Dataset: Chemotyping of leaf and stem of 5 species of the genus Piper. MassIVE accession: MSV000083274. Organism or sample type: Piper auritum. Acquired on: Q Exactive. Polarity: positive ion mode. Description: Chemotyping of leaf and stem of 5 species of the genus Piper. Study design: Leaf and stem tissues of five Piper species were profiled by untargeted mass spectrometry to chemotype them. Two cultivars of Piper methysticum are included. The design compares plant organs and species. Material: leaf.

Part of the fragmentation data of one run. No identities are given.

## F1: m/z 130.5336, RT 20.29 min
++++ 50-100%: 87.0046 | +++ 15-50%: 77.9994, 113.9640 | ++ 4-15%: 96.0098 | + 0-4%: 99.0142, 110.0205

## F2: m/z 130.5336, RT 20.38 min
++++ 50-100%: 87.0046 | +++ 15-50%: 77.9994, 113.9640 | ++ 4-15%: 96.0098 | + 0-4%: 99.0141, 110.0205

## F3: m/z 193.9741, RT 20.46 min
++++ 50-100%: 130.0170, 135.0444, 170.9733 | +++ 15-50%: 58.0660, 108.9617, 141.9706, 142.9778, 152.9479, 170.9586 | ++ 4-15%: 59.0500, 107.9604, 111.9685, 129.9792, 148.0273

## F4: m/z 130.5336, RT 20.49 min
++++ 50-100%: 87.0046 | +++ 15-50%: 77.9994, 113.9640 | ++ 4-15%: 96.0098 | + 0-4%: 99.0142, 110.0204

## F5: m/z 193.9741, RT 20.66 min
++++ 50-100%: 130.0170, 135.0442, 170.9733 | +++ 15-50%: 58.0659, 108.9611, 111.9685, 141.9704, 142.9785, 152.9485, 170.9590 | ++ 4-15%: 59.0499, 82.9338, 107.9605, 148.0274

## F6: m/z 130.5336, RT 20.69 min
++++ 50-100%: 87.0047 | +++ 15-50%: 77.9994, 113.9641 | ++ 4-15%: 96.0099 | + 0-4%: 99.0143, 110.0204

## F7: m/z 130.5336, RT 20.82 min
++++ 50-100%: 87.0046 | +++ 15-50%: 77.9994, 113.9640 | ++ 4-15%: 96.0099 | + 0-4%: 99.0143, 110.0205

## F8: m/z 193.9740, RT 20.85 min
++++ 50-100%: 130.0171, 135.0442, 170.9734 | +++ 15-50%: 58.0660, 59.0500, 108.9617, 141.9706, 152.9485, 170.9589 | ++ 4-15%: 111.9687, 112.0069, 129.9789, 142.9788, 148.0276

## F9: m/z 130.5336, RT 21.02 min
++++ 50-100%: 87.0046 | +++ 15-50%: 77.9994, 113.9640 | ++ 4-15%: 96.0098 | + 0-4%: 74.0971, 99.0142, 110.0204

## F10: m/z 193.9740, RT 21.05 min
++++ 50-100%: 130.0168, 135.0443, 170.9734 | +++ 15-50%: 58.0660, 59.0500, 108.9614, 141.9704, 142.9784, 152.9486, 170.9589, 179.0710 | ++ 4-15%: 111.9686, 131.0492, 148.0274

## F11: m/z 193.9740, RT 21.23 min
++++ 50-100%: 130.0169, 135.0443, 170.9733 | +++ 15-50%: 59.0499, 108.9616, 141.9706, 142.9785, 148.0275, 152.9478, 170.9590 | ++ 4-15%: 58.0658, 60.0533, 107.9605, 112.0067

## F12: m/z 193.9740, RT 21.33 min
++++ 50-100%: 108.9615, 130.0169, 135.0442, 170.9732 | +++ 15-50%: 58.0659, 59.0499, 112.0064, 141.9712, 142.9781, 148.0273, 152.9489, 170.9586 | ++ 4-15%: 111.9688, 129.9789

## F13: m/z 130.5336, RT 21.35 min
++++ 50-100%: 87.0046 | +++ 15-50%: 77.9994, 113.9640 | ++ 4-15%: 96.0098, 110.0205 | + 0-4%: 99.0141

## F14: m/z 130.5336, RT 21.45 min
++++ 50-100%: 87.0046 | +++ 15-50%: 77.9994, 113.9641 | ++ 4-15%: 96.0099, 110.0205 | + 0-4%: 99.0142

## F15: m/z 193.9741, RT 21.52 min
++++ 50-100%: 130.0169, 135.0441, 170.9735 | +++ 15-50%: 58.0659, 59.0500, 108.9614, 141.9704, 142.9784, 152.9493, 170.9587 | ++ 4-15%: 60.0532, 107.9604, 112.0067, 148.0276

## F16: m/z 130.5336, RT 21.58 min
++++ 50-100%: 87.0046 | +++ 15-50%: 77.9994, 113.9641 | ++ 4-15%: 96.0099 | + 0-4%: 99.0141, 110.0204

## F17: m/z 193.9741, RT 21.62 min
++++ 50-100%: 130.0169, 135.0441, 170.9733 | +++ 15-50%: 58.0660, 59.0499, 108.9616, 141.9705, 152.9472, 170.9588 | ++ 4-15%: 111.9689, 112.0066, 129.9787, 142.9784, 148.0273

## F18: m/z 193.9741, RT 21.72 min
++++ 50-100%: 108.9615, 130.0171, 135.0443, 170.9734 | +++ 15-50%: 58.0659, 59.0499, 141.9704, 142.9782, 148.0277, 152.9478, 170.9589 | ++ 4-15%: 101.0605, 111.9685, 112.0065

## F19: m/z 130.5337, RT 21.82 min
++++ 50-100%: 87.0046 | +++ 15-50%: 77.9994, 113.9641 | ++ 4-15%: 96.0099, 110.0205 | + 0-4%: 74.0971, 99.0143

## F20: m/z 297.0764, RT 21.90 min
++++ 50-100%: 100.0762 | +++ 15-50%: 232.9283 | ++ 4-15%: 72.0451, 214.9178, 250.9390, 297.0762 | + 0-4%: 116.0532, 204.9334, 255.9442

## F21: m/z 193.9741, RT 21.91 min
++++ 50-100%: 130.0168, 135.0443, 170.9733 | +++ 15-50%: 58.0660, 59.0499, 108.9610, 141.9707, 142.9783, 148.0274, 152.9476, 170.9588 | ++ 4-15%: 60.0533, 107.9601, 112.0066

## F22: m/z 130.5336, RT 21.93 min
++++ 50-100%: 87.0046 | +++ 15-50%: 77.9994, 113.9640 | ++ 4-15%: 96.0099, 110.0204 | + 0-4%: 99.0142

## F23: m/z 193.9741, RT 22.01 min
++++ 50-100%: 130.0170, 135.0441, 170.9733 | +++ 15-50%: 58.0659, 59.0499, 108.9615, 141.9707, 148.0279, 152.9485, 170.9587 | ++ 4-15%: 107.9602, 111.9690, 112.0067, 142.9783

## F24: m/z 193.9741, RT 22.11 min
++++ 50-100%: 130.0171, 135.0443, 170.9733 | +++ 15-50%: 58.0659, 59.0499, 108.9617, 141.9704, 142.9780, 148.0276, 152.9475, 170.9586 | ++ 4-15%: 64.0166, 111.9684, 112.0069

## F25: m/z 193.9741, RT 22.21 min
++++ 50-100%: 130.0170, 135.0444, 170.9734 | +++ 15-50%: 58.0660, 59.0500, 108.9616, 141.9702, 152.9473, 170.9587 | ++ 4-15%: 60.0534, 111.9688, 112.0066, 142.9785, 148.0275

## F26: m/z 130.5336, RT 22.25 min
++++ 50-100%: 87.0046 | +++ 15-50%: 77.9994, 113.9641 | ++ 4-15%: 96.0098 | + 0-4%: 99.0142, 110.0204

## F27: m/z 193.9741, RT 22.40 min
++++ 50-100%: 130.0168, 135.0444, 170.9733 | +++ 15-50%: 58.0659, 107.9601, 108.9615, 141.9706, 142.9782, 148.0273, 152.9471, 170.9585 | ++ 4-15%: 59.0498, 111.9688, 112.0066

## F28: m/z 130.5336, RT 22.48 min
++++ 50-100%: 87.0046 | +++ 15-50%: 113.9641 | ++ 4-15%: 77.9994, 96.0099, 110.0205 | + 0-4%: 74.0971, 99.0141

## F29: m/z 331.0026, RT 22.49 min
++++ 50-100%: 98.9847 | +++ 15-50%: 176.9893 | ++ 4-15%: 174.9923, 252.9974, 254.9945 | + 0-4%: 331.0030

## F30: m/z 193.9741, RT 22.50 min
++++ 50-100%: 130.0169, 135.0442, 170.9584, 170.9732 | +++ 15-50%: 58.0660, 59.0499, 108.9613, 141.9703, 142.9784, 148.0272, 152.9483 | ++ 4-15%: 107.9604, 111.9685, 156.9575

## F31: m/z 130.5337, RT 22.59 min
++++ 50-100%: 87.0046 | +++ 15-50%: 77.9993, 113.9640 | ++ 4-15%: 96.0098 | + 0-4%: 99.0142, 110.0204

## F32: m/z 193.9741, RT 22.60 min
++++ 50-100%: 130.0171, 135.0444, 170.9589, 170.9734 | +++ 15-50%: 58.0659, 59.0499, 108.9615, 141.9702, 142.9784, 148.0273, 152.9483 | ++ 4-15%: 60.0533, 111.9686, 135.1165

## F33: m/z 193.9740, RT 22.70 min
++++ 50-100%: 130.0170, 135.0444, 170.9733 | +++ 15-50%: 58.0660, 59.0498, 108.9615, 141.9705, 142.9780, 152.9476, 170.9586 | ++ 4-15%: 107.9600, 111.9687, 148.0273, 153.0322

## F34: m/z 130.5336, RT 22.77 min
++++ 50-100%: 87.0047 | +++ 15-50%: 77.9994, 113.9641 | ++ 4-15%: 96.0099 | + 0-4%: 74.0971, 99.0143, 110.0205

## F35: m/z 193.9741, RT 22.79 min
++++ 50-100%: 130.0168, 135.0442, 170.9732 | +++ 15-50%: 58.0659, 59.0499, 107.9602, 108.9614, 141.9704, 142.9781, 148.0272, 152.9485, 170.9588 | ++ 4-15%: 82.9338, 111.9688

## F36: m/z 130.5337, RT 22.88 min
++++ 50-100%: 87.0046 | +++ 15-50%: 113.9641 | ++ 4-15%: 77.9994, 96.0099, 110.0205 | + 0-4%: 74.0972, 99.0146

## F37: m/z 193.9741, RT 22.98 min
++++ 50-100%: 130.0171, 135.0441, 170.9733 | +++ 15-50%: 58.0659, 59.0499, 108.9614, 111.9686, 141.9706, 142.9779, 148.0274, 152.9488, 170.9584 | ++ 4-15%: 112.0065, 153.0325

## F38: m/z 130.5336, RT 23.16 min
++++ 50-100%: 87.0046 | +++ 15-50%: 77.9994, 113.9640 | ++ 4-15%: 96.0099, 110.0204 | + 0-4%: 74.0971, 99.0143

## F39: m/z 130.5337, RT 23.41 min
++++ 50-100%: 87.0046 | +++ 15-50%: 77.9994, 113.9641 | ++ 4-15%: 96.0099, 110.0204 | + 0-4%: 74.0971, 99.0142

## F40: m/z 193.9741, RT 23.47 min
++++ 50-100%: 130.0169, 135.0442, 170.9585, 170.9735 | +++ 15-50%: 58.0659, 59.0499, 101.0603, 108.9612, 141.9703, 142.9785, 148.0276, 152.9489 | ++ 4-15%: 111.9690, 112.0069

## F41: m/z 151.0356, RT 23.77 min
++++ 50-100%: 89.0603, 128.0195 | +++ 15-50%: 100.0249, 110.0091, 146.0302 | ++ 4-15%: 82.0144, 86.9933, 87.0046, 105.0036, 118.0348, 151.0371 | + 0-4%: 68.9829, 113.9634, 123.0436

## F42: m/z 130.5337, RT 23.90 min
++++ 50-100%: 87.0047 | +++ 15-50%: 77.9994, 113.9641 | ++ 4-15%: 96.0099, 110.0205 | + 0-4%: 74.0972, 99.0141

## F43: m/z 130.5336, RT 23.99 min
++++ 50-100%: 87.0046 | +++ 15-50%: 77.9994, 113.9641 | ++ 4-15%: 96.0099, 110.0205 | + 0-4%: 74.0971, 99.0145

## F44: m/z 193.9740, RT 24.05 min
++++ 50-100%: 108.9612, 130.0169, 135.0441, 170.9589, 170.9736 | +++ 15-50%: 58.0660, 59.0499, 141.9705, 148.0282, 152.9485 | ++ 4-15%: 107.9602, 135.1170, 142.9785, 153.0322

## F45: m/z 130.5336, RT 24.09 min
++++ 50-100%: 87.0046 | +++ 15-50%: 77.9994, 113.9640 | ++ 4-15%: 96.0098, 110.0204 | + 0-4%: 74.0971, 99.0142

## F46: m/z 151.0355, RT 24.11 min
++++ 50-100%: 89.0603, 128.0195 | +++ 15-50%: 87.0047, 100.0249, 110.0090, 146.0300 | ++ 4-15%: 82.0144, 86.9931, 105.0037, 118.0351, 151.0374 | + 0-4%: 111.0446, 113.9640, 123.0441

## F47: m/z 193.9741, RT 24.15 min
++++ 50-100%: 130.0170, 135.0442, 170.9585, 170.9733 | +++ 15-50%: 58.0660, 59.0499, 108.9615, 141.9708, 142.9783, 148.0280, 152.9485 | ++ 4-15%: 101.0603, 111.9687, 153.0330

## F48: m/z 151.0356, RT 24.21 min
++++ 50-100%: 89.0603, 128.0195 | +++ 15-50%: 87.0045, 100.0249, 110.0092, 146.0299 | ++ 4-15%: 82.0143, 86.9935, 105.0038, 118.0357, 151.0364 | + 0-4%: 77.9993, 110.0203, 113.9639

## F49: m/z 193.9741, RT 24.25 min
++++ 50-100%: 130.0170, 135.0443, 170.9588, 170.9734 | +++ 15-50%: 58.0659, 108.9615, 141.9707, 142.9787, 148.0274, 152.9480 | ++ 4-15%: 59.0500, 60.0533, 111.9691, 112.0067

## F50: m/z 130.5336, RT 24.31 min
++++ 50-100%: 87.0046 | +++ 15-50%: 77.9994, 113.9640 | ++ 4-15%: 96.0098, 110.0204 | + 0-4%: 74.0971, 99.0143

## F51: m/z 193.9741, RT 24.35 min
++++ 50-100%: 130.0170, 135.0443, 170.9734 | +++ 15-50%: 58.0659, 59.0500, 108.9615, 141.9705, 148.0276, 152.9474, 170.9589 | ++ 4-15%: 64.0164, 101.0603, 111.9689, 142.9783

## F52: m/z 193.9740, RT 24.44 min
++++ 50-100%: 130.0168, 135.0445, 170.9588, 170.9733 | +++ 15-50%: 58.0659, 59.0498, 108.9617, 141.9701, 142.9782, 148.0272, 152.9472 | ++ 4-15%: 111.9686, 112.0065, 135.1172

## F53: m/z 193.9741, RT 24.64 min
++++ 50-100%: 130.0169, 135.0444, 170.9587, 170.9735 | +++ 15-50%: 58.0659, 59.0499, 108.9615, 141.9706, 148.0276, 152.9483 | ++ 4-15%: 60.0533, 107.9604, 142.9783, 153.0330

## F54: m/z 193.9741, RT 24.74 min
++++ 50-100%: 108.9615, 130.0170, 135.0443, 170.9588, 170.9735 | +++ 15-50%: 58.0659, 59.0500, 141.9709, 142.9783, 148.0275, 152.9488 | ++ 4-15%: 107.9602, 111.9689, 153.0328

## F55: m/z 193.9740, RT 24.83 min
++++ 50-100%: 130.0168, 135.0441, 170.9587, 170.9734 | +++ 15-50%: 58.0660, 59.0500, 108.9615, 141.9705, 142.9787, 148.0271, 152.9483 | ++ 4-15%: 107.9602, 111.9689, 153.0324

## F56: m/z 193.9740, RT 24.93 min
++++ 50-100%: 108.9613, 130.0171, 135.0443, 170.9584, 170.9734 | +++ 15-50%: 58.0659, 59.0500, 141.9706, 148.0277, 152.9479 | ++ 4-15%: 60.0531, 107.9598, 142.9781, 153.0329

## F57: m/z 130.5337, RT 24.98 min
++++ 50-100%: 87.0046 | +++ 15-50%: 77.9994, 113.9641 | ++ 4-15%: 96.0099, 110.0204 | + 0-4%: 74.0972, 99.0142

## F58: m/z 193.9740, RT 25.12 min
++++ 50-100%: 130.0170, 135.0444, 152.9470, 170.9585, 170.9733 | +++ 15-50%: 58.0659, 59.0498, 108.9609, 141.9704 | ++ 4-15%: 60.0531, 101.0601, 107.9603, 142.9784, 148.0275

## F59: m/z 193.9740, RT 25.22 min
++++ 50-100%: 108.9617, 130.0169, 135.0442, 170.9588, 170.9734 | +++ 15-50%: 58.0660, 59.0499, 141.9705, 142.9783, 148.0275, 152.9484 | ++ 4-15%: 107.9606, 112.0066, 153.0328

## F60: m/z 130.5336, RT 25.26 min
++++ 50-100%: 87.0046 | +++ 15-50%: 77.9994, 113.9640 | ++ 4-15%: 96.0098, 110.0204 | + 0-4%: 74.0972, 99.0144

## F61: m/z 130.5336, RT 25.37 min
++++ 50-100%: 87.0046 | +++ 15-50%: 113.9640 | ++ 4-15%: 77.9993, 96.0098, 110.0204 | + 0-4%: 57.0707, 74.0971, 99.0142

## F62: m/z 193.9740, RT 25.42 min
++++ 50-100%: 108.9613, 130.0169, 135.0442, 170.9733 | +++ 15-50%: 58.0659, 59.0499, 111.9685, 141.9701, 148.0275, 152.9471, 170.9590 | ++ 4-15%: 60.0532, 107.9602, 142.9783

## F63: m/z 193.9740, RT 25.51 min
++++ 50-100%: 130.0170, 135.0443, 170.9732 | +++ 15-50%: 58.0660, 59.0499, 108.9616, 141.9712, 142.9783, 152.9474, 170.9588 | ++ 4-15%: 107.9603, 111.9684, 148.0268, 156.9582

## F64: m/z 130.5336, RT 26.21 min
++++ 50-100%: 87.0046 | +++ 15-50%: 113.9641 | ++ 4-15%: 77.9994, 96.0098, 110.0205 | + 0-4%: 74.0972, 99.0141

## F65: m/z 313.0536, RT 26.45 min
++++ 50-100%: 179.9971 | +++ 15-50%: 116.0532 | ++ 4-15%: 88.0222, 248.9005, 266.9110 | + 0-4%: 192.9113, 220.9050

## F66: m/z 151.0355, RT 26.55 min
++++ 50-100%: 89.0603, 128.0195 | +++ 15-50%: 87.0046, 100.0249, 110.0091, 146.0296 | ++ 4-15%: 82.0143, 86.9933, 105.0039, 118.0354, 151.0358 | + 0-4%: 68.9829, 77.9992, 111.0444

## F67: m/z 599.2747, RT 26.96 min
++++ 50-100%: 317.1786, 553.2687 | +++ 15-50%: 158.9965, 177.0067, 199.0282, 275.0439, 293.0542 | ++ 4-15%: 98.9761, 112.9913, 173.0126, 219.0178, 311.0649, 335.1896, 599.2729

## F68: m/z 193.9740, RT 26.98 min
++++ 50-100%: 130.0171, 135.0442, 170.9734 | +++ 15-50%: 58.0659, 59.0500, 108.9617, 141.9703, 148.0273, 152.9481, 170.9587 | ++ 4-15%: 60.0533, 101.0600, 107.9606, 142.9778

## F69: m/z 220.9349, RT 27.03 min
++++ 50-100%: 90.9772 | +++ 15-50%: 57.0707 | ++ 4-15%: 59.0500, 87.0447, 165.0908

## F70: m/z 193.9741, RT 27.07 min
++++ 50-100%: 130.0172, 135.0443, 170.9734 | +++ 15-50%: 58.0659, 59.0500, 108.9615, 112.0066, 141.9703, 152.9477, 170.9588 | ++ 4-15%: 111.9685, 142.9781, 148.0272, 153.0327

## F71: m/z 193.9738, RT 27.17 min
++++ 50-100%: 130.0170, 135.0442, 170.9734 | +++ 15-50%: 58.0659, 59.0499, 108.9614, 141.9705, 148.0272, 152.9487, 170.9589 | ++ 4-15%: 112.0070, 129.0204, 142.9785, 153.0328

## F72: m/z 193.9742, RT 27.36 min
++++ 50-100%: 130.0170, 135.0445, 170.9735 | +++ 15-50%: 58.0660, 59.0499, 108.9615, 141.9710, 142.9786, 148.0273, 152.9484, 170.9589 | ++ 4-15%: 60.0534, 101.0603, 107.9602

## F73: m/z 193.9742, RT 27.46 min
++++ 50-100%: 108.9612, 130.0171, 135.0444, 170.9735 | +++ 15-50%: 58.0659, 59.0499, 141.9704, 148.0277, 152.9494, 170.9594 | ++ 4-15%: 60.0534, 101.0603, 107.9602, 112.0069

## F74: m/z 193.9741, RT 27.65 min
++++ 50-100%: 130.0170, 135.0443, 170.9733 | +++ 15-50%: 58.0659, 59.0499, 108.9615, 141.9705, 148.0279, 152.9477, 170.9590 | ++ 4-15%: 101.0603, 111.9686, 129.9792, 142.9786

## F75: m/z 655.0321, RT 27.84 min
++++ 50-100%: 358.9802 | +++ 15-50%: 116.0532 | ++ 4-15%: 88.0222, 229.9730 | + 0-4%: 72.0816

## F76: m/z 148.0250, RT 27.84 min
++++ 50-100%: 72.0815, 148.0251 | ++ 4-15%: 123.9645, 130.0867 | + 0-4%: 61.0114, 88.0222, 104.0531, 124.9683

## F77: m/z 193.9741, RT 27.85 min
++++ 50-100%: 108.9615, 130.0170, 135.0442, 170.9733 | +++ 15-50%: 58.0659, 59.0499, 101.0602, 141.9703, 152.9477, 170.9587 | ++ 4-15%: 107.9603, 112.0066, 135.1163, 148.0275

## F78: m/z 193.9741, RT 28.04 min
++++ 50-100%: 130.0166, 135.0443, 170.9588, 170.9734 | +++ 15-50%: 58.0659, 59.0499, 101.0601, 108.9614, 141.9709, 148.0279, 152.9471 | ++ 4-15%: 112.0068, 142.9788, 153.0314

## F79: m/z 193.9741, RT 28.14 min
++++ 50-100%: 130.0171, 135.0444, 170.9587, 170.9734 | +++ 15-50%: 58.0659, 59.0499, 108.9615, 141.9705, 148.0273, 152.9487 | ++ 4-15%: 60.0533, 101.0602, 111.9688, 142.9787

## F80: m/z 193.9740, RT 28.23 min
++++ 50-100%: 108.9615, 130.0170, 135.0442, 170.9589, 170.9733 | +++ 15-50%: 58.0659, 59.0500, 141.9704, 142.9787, 152.9487 | ++ 4-15%: 101.0604, 129.9789, 148.0275, 153.0330

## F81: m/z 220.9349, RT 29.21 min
++++ 50-100%: 90.9772 | ++ 4-15%: 87.0445 | + 0-4%: 59.0500, 80.9485, 133.9701

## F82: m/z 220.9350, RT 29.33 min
++++ 50-100%: 90.9773 | ++ 4-15%: 59.0499, 87.0449, 101.0601

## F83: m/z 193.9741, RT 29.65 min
++++ 50-100%: 108.9618, 130.0170, 135.0443, 170.9733 | +++ 15-50%: 58.0659, 59.0500, 60.0534, 141.9704, 152.9485, 170.9589 | ++ 4-15%: 107.9600, 112.0066, 135.1171, 148.0275

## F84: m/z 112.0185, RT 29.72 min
++++ 50-100%: 89.0025 | +++ 15-50%: 98.0078

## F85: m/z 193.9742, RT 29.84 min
++++ 50-100%: 108.9614, 130.0169, 135.0441, 170.9734 | +++ 15-50%: 58.0659, 59.0499, 141.9702, 152.9485, 170.9584 | ++ 4-15%: 60.0532, 107.9603, 125.9644, 142.9784, 148.0275

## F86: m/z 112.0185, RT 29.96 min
++++ 50-100%: 89.0025, 98.0076

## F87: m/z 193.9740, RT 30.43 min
++++ 50-100%: 59.0499, 108.9616, 130.0168, 135.0443, 170.9585, 170.9736 | +++ 15-50%: 58.0659, 152.9480 | ++ 4-15%: 60.0532, 101.0604, 112.0069, 135.1168, 141.9703, 148.0273

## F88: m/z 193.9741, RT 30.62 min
++++ 50-100%: 130.0168, 135.0441 | +++ 15-50%: 58.0660, 59.0500, 108.9613, 152.9487, 170.9593, 170.9736 | ++ 4-15%: 101.0603, 107.9603, 112.0070, 135.1172, 141.9707, 148.0276

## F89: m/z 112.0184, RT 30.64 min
++++ 50-100%: 89.0025, 98.0076

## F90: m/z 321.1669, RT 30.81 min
++++ 50-100%: 156.1385 | +++ 15-50%: 57.0707, 100.0762 | ++ 4-15%: 72.0452, 321.1667

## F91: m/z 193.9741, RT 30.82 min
++++ 50-100%: 130.0166, 135.0443, 170.9591, 170.9736 | +++ 15-50%: 58.0659, 59.0499, 108.9615, 148.0277, 152.9492 | ++ 4-15%: 101.0605, 112.0071, 141.9706, 142.9783, 153.0331
